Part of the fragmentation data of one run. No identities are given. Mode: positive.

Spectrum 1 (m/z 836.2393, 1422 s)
mz,intensity
357.053,100
355.037,53
356.075,51
358.044,36
776.650,30
283.026,24
359.046,24
281.037,20
777.625,17
505.116,16
282.032,13
268.952,11
506.167,11
266.967,10
431.107,10
507.164,9
504.246,8
433.050,8
818.924,8
268.008,7
343.092,6
283.988,5
432.109,5
285.008,5
430.161,5
817.869,4
342.162,4
221.046,4
775.896,4
580.299,3
223.080,3
222.064,3
341.130,3
581.106,3
417.166,3
269.971,3

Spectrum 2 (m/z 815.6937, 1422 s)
mz,intensity
184.045,100
797.623,59
185.053,25
186.099,11
798.604,7
755.747,3
727.615,3
716.832,3
754.068,2
785.497,2
795.936,2
769.618,2
757.865,1
779.854,1
752.873,1
741.895,1
715.675,1
643.717,1
505.297,1

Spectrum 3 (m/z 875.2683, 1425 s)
mz,intensity
184.092,100
856.687,75
857.773,70
815.730,26
550.517,19
733.781,17
814.674,16
839.176,16
689.750,14
679.276,12
816.786,11
551.482,10
801.715,10
828.556,10
786.780,9
464.306,9
830.939,8
645.782,8
788.886,8
793.991,7
839.843,7
817.781,7
692.098,7
485.488,6
564.412,6
757.943,6
705.927,6
243.103,6
759.835,6
756.817,6
246.177,5
673.743,5
860.924,5
677.589,5
774.927,5
561.483,5

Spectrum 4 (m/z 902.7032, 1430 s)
mz,intensity
184.001,100
884.819,39
883.791,29
592.415,7
885.918,7
866.879,7
842.934,6
843.859,5
842.149,4
867.726,4
827.959,4
841.213,3
719.578,3
840.076,3
844.846,2
856.854,2
866.040,2
813.943,2
828.948,2
855.874,2
839.315,2
825.882,1
687.951,1
761.919,1
858.093,1
770.734,1
758.784,1
779.332,1
702.881,1
802.740,1
868.659,1
815.237,1
773.047,1
728.714,1
673.647,1
859.978,1

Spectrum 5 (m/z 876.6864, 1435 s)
mz,intensity
184.018,100
735.589,14
858.844,12
857.998,10
816.750,4
566.474,4
859.791,4
815.827,3
840.744,2
817.676,2
693.752,2
841.554,2
785.872,1
857.161,1
839.878,1

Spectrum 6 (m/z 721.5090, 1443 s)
mz,intensity
703.674,100
661.382,78
702.571,57
704.576,24
184.049,14
685.605,14
665.465,12
675.667,10
684.718,9
605.528,8
662.523,8
647.377,8
658.700,7
663.603,7
664.750,5
643.633,5
668.756,5
621.766,4
591.239,4
633.557,4
291.240,4
630.546,4
571.123,4
614.876,4
625.656,4
679.507,4
533.569,4
465.131,4
603.793,4
631.635,4
600.690,3
615.620,3
622.965,3
659.923,3
623.775,3
676.737,3

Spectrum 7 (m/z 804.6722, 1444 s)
mz,intensity
183.996,100
185.011,28
786.744,14
186.030,13
663.626,5
785.880,3
744.641,2
761.612,2
787.768,1
760.740,1
621.833,1
620.703,1
768.484,1

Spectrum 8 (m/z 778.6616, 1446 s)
mz,intensity
184.021,100
185.000,29
186.031,11
760.521,5
718.746,1
761.596,1

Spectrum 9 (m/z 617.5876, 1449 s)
mz,intensity
599.597,100
264.275,43
265.269,30
587.553,16
250.222,13
307.254,12
251.252,10
598.693,9
279.218,5
282.202,4
600.356,3
283.295,3
335.351,2
289.284,2
581.449,2
293.224,2
353.320,2
269.236,1
559.612,1
149.140,1
557.562,1
321.395,1
253.268,1

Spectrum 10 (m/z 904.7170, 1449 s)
mz,intensity
183.989,100
886.810,66
885.794,39
887.826,18
844.748,14
845.791,9
868.920,8
867.988,8
869.858,6
816.880,6
592.302,6
858.859,6
843.719,5
763.542,5
826.487,4
842.788,4
800.931,3
815.981,3
840.582,3
860.671,3
841.864,3
769.685,3
846.800,3
823.746,3
827.863,3
841.236,2
718.541,2
870.742,2
813.869,2
742.966,2
829.801,2
552.343,2
743.911,2
875.832,2
687.780,2
590.357,2

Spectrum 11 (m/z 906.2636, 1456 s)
mz,intensity
355.072,100
359.031,84
299.063,54
221.086,53
341.020,45
149.046,41
225.044,40
239.096,38
429.091,36
281.053,30
285.011,27
415.039,21
400.987,13
167.056,12
418.998,10
344.978,8
267.001,6
295.105,6
475.006,5
147.066,5
207.033,5
326.967,3
489.057,3
184.074,3
373.081,2
223.065,2
324.988,2
343.000,2
460.955,2
534.973,2
91.058,1
209.013,1
313.116,1
227.024,1
339.042,1

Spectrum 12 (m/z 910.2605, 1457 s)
mz,intensity
357.069,100
361.028,81
149.046,72
221.085,66
355.072,62
356.072,56
359.030,55
299.063,55
360.030,55
301.061,50
225.044,49
239.096,48
223.082,38
343.018,38
431.089,36
281.053,33
285.011,32
300.064,31
341.018,30
358.070,29
227.041,28
362.029,28
241.094,27
226.044,26
222.086,26
167.056,24
417.037,23
342.020,22
283.050,21
287.009,21
151.043,21
359.068,19
240.097,19
430.092,18
344.019,18
402.985,17

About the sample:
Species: Homo sapiens
Instrument: LTQ Orbitrap Velos
Preparation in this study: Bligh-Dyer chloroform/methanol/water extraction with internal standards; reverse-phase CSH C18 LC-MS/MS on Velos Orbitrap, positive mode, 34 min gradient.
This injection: time: 24 h; material: cells; treatment: SARS-CoV-2 infection (USA-WA1/2020); strain: HEK293T-ACE2
Project: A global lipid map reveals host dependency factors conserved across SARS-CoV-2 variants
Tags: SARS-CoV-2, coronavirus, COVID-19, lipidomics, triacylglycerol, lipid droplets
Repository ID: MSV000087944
